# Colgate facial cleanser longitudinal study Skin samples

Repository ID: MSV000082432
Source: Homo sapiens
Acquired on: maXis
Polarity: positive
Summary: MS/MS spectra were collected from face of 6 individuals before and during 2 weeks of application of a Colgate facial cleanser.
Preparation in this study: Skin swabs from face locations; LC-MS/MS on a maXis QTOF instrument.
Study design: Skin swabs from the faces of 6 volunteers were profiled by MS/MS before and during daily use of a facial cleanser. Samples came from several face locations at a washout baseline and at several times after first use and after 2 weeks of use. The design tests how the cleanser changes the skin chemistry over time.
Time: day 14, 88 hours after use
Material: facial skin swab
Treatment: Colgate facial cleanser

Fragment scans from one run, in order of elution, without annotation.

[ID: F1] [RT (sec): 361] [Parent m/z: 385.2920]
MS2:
97.104 20
143.087 16
187.148 16
217.199 15
223.205 15
303.071 15
309.268 18
310.301 14
341.191 12
350.273 11
360.250 14
369.261 11
380.182 4
385.287 100

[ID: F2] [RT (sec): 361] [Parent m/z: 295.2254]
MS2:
95.083 24
97.064 16
109.104 31
113.094 18
119.097 16
124.071 26
149.139 22
161.097 30
179.064 26
184.072 22
185.136 19
194.130 21
207.150 27
241.191 16
242.203 20
245.228 22
259.202 28
259.240 26
261.218 26
276.234 15
277.210 65
295.226 100

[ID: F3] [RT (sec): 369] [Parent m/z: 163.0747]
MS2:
82.414 2
105.036 13
163.076 100

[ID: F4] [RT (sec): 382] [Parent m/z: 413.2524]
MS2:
132.101 17
135.121 24
175.152 22
193.125 14
223.118 9
239.122 15
251.238 25
269.245 33
284.207 16
292.164 14
299.162 23
308.344 15
309.285 20
310.307 9
317.305 8
331.193 17
348.004 12
353.257 20
355.226 12
377.285 8
388.192 22
413.250 100

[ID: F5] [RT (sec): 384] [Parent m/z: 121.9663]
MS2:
121.097 12
121.966 100
122.060 11

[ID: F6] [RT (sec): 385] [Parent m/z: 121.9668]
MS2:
90.950 13
121.965 100

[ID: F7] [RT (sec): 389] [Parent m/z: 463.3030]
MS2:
90.066 9
95.047 6
127.153 7
131.979 8
133.091 5
185.134 6
201.114 8
201.180 6
208.174 5
219.143 10
233.080 8
239.114 5
244.998 5
249.155 6
283.184 5
291.244 6
319.225 6
382.197 6
391.292 9
417.244 6
439.166 7
463.303 100

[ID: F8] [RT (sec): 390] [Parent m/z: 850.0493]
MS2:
232.923 5
249.038 4
249.153 5
254.975 4
295.113 4
319.946 5
425.312 4
451.954 5
507.296 6
543.952 7
563.959 6
583.973 4
594.036 5
655.969 5
661.461 4
675.974 14
725.427 5
729.444 4
808.004 100
809.003 27
847.513 4
850.051 45

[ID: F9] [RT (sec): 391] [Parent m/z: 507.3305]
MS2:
101.062 6
125.136 8
168.097 8
175.145 6
177.111 6
179.073 6
189.163 9
198.029 6
210.073 7
263.201 6
281.174 7
297.132 9
299.135 30
349.247 7
360.165 6
383.169 7
461.372 7
472.372 6
490.317 6
504.324 11
505.343 7
507.327 100

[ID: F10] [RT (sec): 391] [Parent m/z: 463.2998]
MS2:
99.047 76
133.090 76
135.042 72
147.008 56
147.077 52
170.192 50
171.133 47
175.148 100
202.108 69
209.119 77
209.150 61
213.220 50
221.127 88
286.131 48
334.198 74
337.166 53
337.230 57
374.132 85
397.184 53
406.213 72
429.313 85
461.254 53

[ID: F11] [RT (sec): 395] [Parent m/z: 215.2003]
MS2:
81.067 2
85.103 6
89.058 5
97.064 4
99.080 7
101.058 3
103.074 9
121.098 6
131.925 4
135.117 4
163.151 4
189.040 4
193.970 6
195.179 7
203.066 7
215.198 100

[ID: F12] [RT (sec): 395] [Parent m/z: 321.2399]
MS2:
109.067 7
121.100 4
137.135 5
141.125 4
145.093 4
163.113 6
165.039 6
167.105 4
173.128 4
191.000 4
193.064 4
195.080 4
226.236 6
261.105 4
263.192 4
286.221 4
297.134 5
299.128 26
305.248 17
316.187 6
319.221 25
321.238 100

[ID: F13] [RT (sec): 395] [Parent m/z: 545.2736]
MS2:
111.107 10
123.042 13
177.116 10
183.210 14
185.135 11
201.159 16
233.072 12
237.120 10
247.215 11
285.184 12
303.192 10
317.100 14
344.272 9
429.300 11
465.378 100
465.432 12
466.377 45
483.393 10
543.234 11
543.298 14
543.339 14
545.270 60

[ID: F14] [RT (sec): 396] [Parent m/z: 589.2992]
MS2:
97.061 6
107.083 6
133.080 8
167.106 6
229.153 10
245.079 6
265.256 5
297.128 6
299.137 7
315.296 7
321.239 7
327.200 11
365.165 6
417.207 5
469.367 13
492.390 6
509.348 6
509.396 23
510.414 9
586.449 9
587.360 9
589.297 100

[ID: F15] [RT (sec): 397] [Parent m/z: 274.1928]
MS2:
111.083 4
169.103 4
177.125 5
183.169 4
190.045 5
255.209 3
274.193 100

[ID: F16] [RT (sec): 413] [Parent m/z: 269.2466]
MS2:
93.067 19
95.082 42
97.099 25
107.082 34
109.103 57
111.082 23
121.102 24
137.128 27
143.105 20
165.092 22
195.213 22
211.203 40
219.210 44
220.218 20
224.200 19
229.212 57
230.220 28
234.230 15
237.223 100
240.851 18
247.219 38
247.237 22

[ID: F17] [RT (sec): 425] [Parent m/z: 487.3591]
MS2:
155.082 37
157.094 50
173.067 38
186.070 49
201.165 45
219.189 37
231.069 39
258.175 34
260.147 36
263.046 32
272.086 31
287.199 31
375.167 80
386.255 31
405.355 100
426.175 40
426.297 43
467.296 34
485.115 78
485.193 32
485.238 59
485.286 32

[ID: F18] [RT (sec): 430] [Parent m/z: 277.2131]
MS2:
173.137 100
261.217 37
269.164 26

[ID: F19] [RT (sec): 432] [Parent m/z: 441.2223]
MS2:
90.063 3
112.053 2
142.171 3
151.097 14
159.101 3
167.051 2
187.096 5
216.137 2
221.136 2
257.103 3
271.152 2
297.156 2
311.193 2
349.212 3
361.270 5
361.327 3
401.227 3
408.329 3
423.239 3
439.277 4
439.316 6
441.227 100

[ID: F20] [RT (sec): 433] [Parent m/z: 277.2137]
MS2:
95.087 15
109.105 13
135.085 29
163.109 7
167.097 15
238.199 10
257.228 10
259.212 5
275.303 3
277.217 100

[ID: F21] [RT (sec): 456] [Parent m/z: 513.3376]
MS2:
95.085 6
109.092 3
119.082 2
123.113 3
127.144 5
130.047 4
140.064 3
210.123 3
216.188 3
239.227 4
267.110 3
271.018 3
275.120 8
276.125 2
350.115 3
406.354 3
455.319 3
457.303 3
493.428 3
496.301 2
511.195 2
513.332 100

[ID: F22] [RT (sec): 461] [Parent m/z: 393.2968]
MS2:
125.089 64
129.087 54
176.994 48
192.144 75
197.138 40
209.022 41
243.071 42
267.084 79
269.077 51
279.082 44
311.165 61
329.152 61
330.165 55
331.187 41
333.291 57
335.127 50
347.192 60
350.196 40
352.192 50
370.198 41
391.280 100
391.321 97

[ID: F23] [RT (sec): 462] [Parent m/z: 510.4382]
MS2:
89.058 13
112.988 5
125.137 6
133.087 24
177.119 25
186.128 6
211.235 6
221.128 11
239.140 7
239.173 7
283.177 20
299.281 7
299.315 6
320.214 7
347.240 6
397.278 5
404.263 5
449.374 5
493.412 100
494.413 35
495.406 11
510.433 91

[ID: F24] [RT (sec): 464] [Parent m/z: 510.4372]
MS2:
134.090 30
164.116 21
175.110 24
177.114 41
213.107 22
231.173 36
283.152 21
283.188 26
291.202 26
355.258 22
381.280 22
421.277 21
449.380 24
450.354 29
453.310 25
490.272 26
491.333 20
493.419 95
493.566 20
494.404 51
495.417 24
510.441 100

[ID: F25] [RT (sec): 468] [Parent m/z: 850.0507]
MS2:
236.956 5
299.934 5
359.947 5
439.338 6
451.959 5
499.264 5
563.961 8
675.983 8
808.002 100
809.004 14
850.050 23

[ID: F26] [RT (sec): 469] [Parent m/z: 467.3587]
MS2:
83.021 5
85.097 5
124.084 4
160.064 5
205.180 5
234.048 4
313.271 5
325.296 5
331.196 4
341.267 5
388.335 5
407.322 100
408.330 30
409.320 9
427.308 5
447.334 6
465.258 4
465.316 66
465.388 6
467.359 45

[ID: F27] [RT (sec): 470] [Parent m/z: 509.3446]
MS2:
99.044 9
117.084 6
133.081 7
157.036 8
187.148 9
188.139 6
200.032 6
229.062 6
256.241 9
282.274 7
295.136 6
301.091 6
327.320 6
353.188 6
407.250 6
417.357 6
423.266 7
447.249 12
447.284 11
449.259 6
507.347 17
509.343 100

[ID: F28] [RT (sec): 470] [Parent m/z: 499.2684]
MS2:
111.080 50
123.045 37
124.083 29
142.945 28
213.126 34
227.130 31
239.251 31
242.249 31
245.141 44
288.065 34
295.127 32
313.266 45
327.301 35
355.268 31
395.292 31
413.299 32
414.286 34
419.307 39
461.475 34
483.376 53
497.342 100
497.378 87

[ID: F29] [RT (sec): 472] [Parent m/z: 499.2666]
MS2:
123.042 1
142.945 1
203.131 1
214.219 1
215.135 1
277.148 1
283.115 2
301.255 1
309.275 1
313.254 2
343.168 1
356.215 1
379.313 1
381.278 3
412.294 1
475.348 1
483.373 1
496.311 1
497.302 1
497.361 11
497.462 1
499.267 100

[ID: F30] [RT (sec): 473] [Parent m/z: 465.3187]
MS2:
163.143 9
179.973 6
183.136 9
225.049 8
263.158 10
282.059 8
297.269 8
299.053 7
301.063 5
313.260 5
321.186 10
339.305 4
374.250 8
401.320 11
427.306 4
447.231 8
447.314 6
449.355 8
463.219 10
463.297 7
463.336 34
465.314 100

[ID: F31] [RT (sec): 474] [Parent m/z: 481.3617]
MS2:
149.026 9
179.085 11
193.115 13
199.018 9
223.071 7
223.091 8
241.241 7
242.136 7
242.214 9
246.151 10
248.232 12
255.163 8
280.272 7
327.165 10
338.269 8
380.396 11
409.298 8
463.320 15
465.376 8
479.241 8
479.335 40
481.363 100

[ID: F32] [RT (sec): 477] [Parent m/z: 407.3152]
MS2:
93.074 6
137.093 4
137.135 4
149.055 4
164.011 4
169.015 3
174.990 3
188.997 4
201.165 3
213.171 3
217.034 4
237.126 4
284.251 4
353.318 3
365.202 10
366.200 6
384.214 4
389.335 3
405.153 3
405.187 3
405.296 6
407.313 100

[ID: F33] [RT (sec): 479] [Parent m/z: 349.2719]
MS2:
94.079 18
97.102 12
161.095 7
175.158 10
179.180 12
207.177 11
235.198 8
273.259 21
291.243 9
291.269 32
293.202 14
349.269 100

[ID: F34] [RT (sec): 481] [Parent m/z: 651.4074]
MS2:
115.079 10
117.093 13
118.096 10
175.134 23
176.136 21
183.059 9
196.026 10
211.145 7
217.141 8
233.172 9
239.124 9
262.188 8
283.148 9
307.144 9
349.259 8
367.216 9
403.347 9
531.355 11
559.388 9
649.217 8
649.439 14
651.406 100

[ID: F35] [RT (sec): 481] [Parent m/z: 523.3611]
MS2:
99.064 22
157.119 23
160.119 19
177.099 26
193.080 17
195.138 19
213.038 31
224.162 23
225.183 20
230.075 20
264.163 17
283.270 20
329.080 19
353.202 25
371.354 22
390.277 24
441.354 95
442.366 100
507.429 82
520.393 27
521.397 22
523.361 77

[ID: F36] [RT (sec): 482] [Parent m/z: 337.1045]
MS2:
83.086 5
84.078 4
95.084 6
99.118 4
101.062 5
113.131 4
149.137 4
163.113 4
167.141 4
179.136 4
179.175 4
191.174 4
199.170 4
205.197 5
255.231 4
261.260 5
262.263 5
279.268 13
283.020 4
297.277 18
335.217 11
337.107 100

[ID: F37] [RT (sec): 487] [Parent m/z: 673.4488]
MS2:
117.087 7
175.126 7
185.005 7
203.188 8
230.141 6
239.123 6
246.153 8
335.133 8
346.189 7
363.157 9
363.198 7
381.021 10
402.130 7
555.423 13
566.469 7
599.395 8
639.452 6
648.272 7
671.406 6
671.455 12
671.514 6
673.449 100

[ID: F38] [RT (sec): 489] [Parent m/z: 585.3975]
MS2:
87.038 7
89.048 8
163.147 11
198.152 9
233.173 7
280.266 12
294.241 13
297.079 7
298.273 20
300.219 8
313.255 13
319.144 8
330.260 13
357.345 8
507.426 11
508.407 8
532.478 7
568.498 29
569.505 7
583.323 7
583.418 10
585.390 100

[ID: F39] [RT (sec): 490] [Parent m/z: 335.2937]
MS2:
85.103 51
101.925 23
111.120 87
123.044 14
137.133 72
181.126 71
193.202 46
197.134 31
205.127 91
209.155 64
237.183 79
249.104 69
249.144 65
274.958 23
275.266 100
277.211 63
286.274 74
287.127 27
299.276 51
333.210 95

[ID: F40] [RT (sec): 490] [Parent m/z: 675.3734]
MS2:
117.088 10
118.095 5
144.079 4
175.133 15
177.113 4
188.104 4
231.145 4
233.168 7
239.087 4
305.061 5
359.236 4
359.776 5
407.295 4
483.287 5
513.419 4
517.385 4
555.419 18
556.426 4
595.464 5
596.488 4
673.484 5
675.371 100

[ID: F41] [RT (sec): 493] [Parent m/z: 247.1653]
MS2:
124.088 100
125.085 12
165.114 7
172.014 6
206.136 15
247.163 60

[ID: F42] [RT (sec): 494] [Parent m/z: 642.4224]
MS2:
89.059 3
95.048 1
117.093 2
118.090 2
133.090 6
166.088 2
177.111 5
199.121 2
231.155 1
253.137 2
367.218 2
385.365 2
485.345 2
567.300 2
595.322 2
602.434 1
604.805 2
613.337 2
631.927 3
639.942 14
640.440 7
642.424 100

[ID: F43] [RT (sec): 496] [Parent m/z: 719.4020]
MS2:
133.105 13
163.113 11
167.069 7
203.029 6
213.152 7
227.163 8
236.147 7
237.071 8
265.106 7
277.223 9
294.213 8
318.121 7
333.199 7
346.065 7
350.203 7
357.166 8
420.236 7
698.550 7
716.498 10
717.453 9
717.518 14
719.405 100

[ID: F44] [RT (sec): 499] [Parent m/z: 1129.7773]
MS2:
212.079 5
243.134 2
299.295 3
319.058 3
386.382 3
435.219 2
437.335 2
562.408 2
571.278 2
574.315 3
579.283 2
581.350 3
603.450 2
683.360 2
713.429 3
780.495 2
921.111 3
963.559 2
1023.707 3
1127.561 2
1127.794 2
1129.783 100

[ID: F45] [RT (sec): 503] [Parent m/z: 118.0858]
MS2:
108.945 30
118.085 100

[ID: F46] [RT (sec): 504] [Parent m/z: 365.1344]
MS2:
111.046 28
122.029 21
197.185 22
238.250 4
363.184 25
365.133 100

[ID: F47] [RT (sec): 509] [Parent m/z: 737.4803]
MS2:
87.047 6
117.092 9
175.128 6
183.104 6
244.155 6
291.219 5
295.298 5
335.329 5
341.168 5
347.254 5
365.134 7
399.232 4
439.252 4
521.265 4
651.554 5
678.664 4
689.438 5
721.576 5
733.548 30
734.545 57
735.545 25
737.482 100

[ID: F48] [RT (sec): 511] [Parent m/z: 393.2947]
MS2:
95.084 13
133.100 15
149.029 10
167.033 22
195.120 15
225.059 13
233.125 14
237.111 10
261.106 9
265.179 6
276.131 11
281.089 8
281.182 11
333.210 7
337.272 7
374.223 8
391.195 10
391.271 13
391.318 10
393.293 100

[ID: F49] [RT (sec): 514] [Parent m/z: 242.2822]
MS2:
223.127 5
226.180 9
242.280 100

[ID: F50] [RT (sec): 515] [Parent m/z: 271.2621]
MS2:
137.129 16
143.101 13
182.024 4
219.208 9
230.106 16
240.231 22
243.230 13
244.235 12
255.128 7
255.265 5
271.266 100

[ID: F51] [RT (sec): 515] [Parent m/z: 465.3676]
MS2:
117.093 13
127.115 4
133.086 5
183.123 7
214.178 8
239.140 7
251.236 6
300.065 5
300.098 6
427.338 4
447.339 6
463.303 6
465.370 100

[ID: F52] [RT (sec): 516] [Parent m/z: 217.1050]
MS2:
134.068 95
170.022 100

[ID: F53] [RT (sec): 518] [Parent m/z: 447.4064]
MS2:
91.052 54
113.137 53
127.147 100
142.167 52
159.140 56
195.123 77
203.104 35
255.263 96
256.271 34
281.146 52
309.176 31
313.306 71
314.317 37
315.308 33
339.328 37
341.350 54
359.022 32
391.212 47
430.417 44
445.173 34
445.237 88
445.381 39

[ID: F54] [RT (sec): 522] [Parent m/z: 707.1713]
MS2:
87.047 8
89.062 12
133.084 11
175.131 11
197.148 7
256.232 8
265.166 10
281.196 8
298.080 9
299.069 9
303.016 12
350.255 8
361.017 7
362.021 7
372.103 16
373.095 10
410.382 7
448.133 8
705.192 8
705.454 12
705.518 9
707.169 100

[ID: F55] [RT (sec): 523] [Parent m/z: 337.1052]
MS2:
111.081 10
111.117 6
112.123 2
121.105 7
145.062 5
153.129 4
163.113 3
165.126 3
177.121 5
179.115 4
199.166 6
241.126 5
241.236 5
254.942 2
277.062 3
277.217 5
303.298 4
321.310 3
335.146 6
335.181 10
337.109 100

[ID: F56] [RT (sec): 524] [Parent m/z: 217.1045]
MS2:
173.136 10
176.111 11
183.120 12
188.112 15
217.108 100

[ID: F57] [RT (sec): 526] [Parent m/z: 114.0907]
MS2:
95.062 15
114.092 100

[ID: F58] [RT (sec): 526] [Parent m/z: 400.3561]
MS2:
95.088 100
109.101 24
110.106 40
114.087 30
126.089 36
136.114 36
137.136 36
161.127 30
163.147 59
167.127 30
183.153 30
195.098 23
219.211 52
233.222 26
241.094 26
251.216 37
276.223 24
299.165 55
351.309 35
382.351 34
383.353 27
398.321 26

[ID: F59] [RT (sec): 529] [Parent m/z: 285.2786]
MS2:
103.074 74
117.088 77
134.086 41
167.138 16
210.894 34
240.231 45
249.180 59
257.244 100
275.256 47

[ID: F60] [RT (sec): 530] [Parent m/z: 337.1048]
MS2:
113.060 9
157.127 7
184.165 8
197.194 6
217.968 5
221.115 4
226.211 4
227.091 5
240.230 2
254.288 7
275.157 5
279.259 4
321.312 5
335.184 4
337.103 100
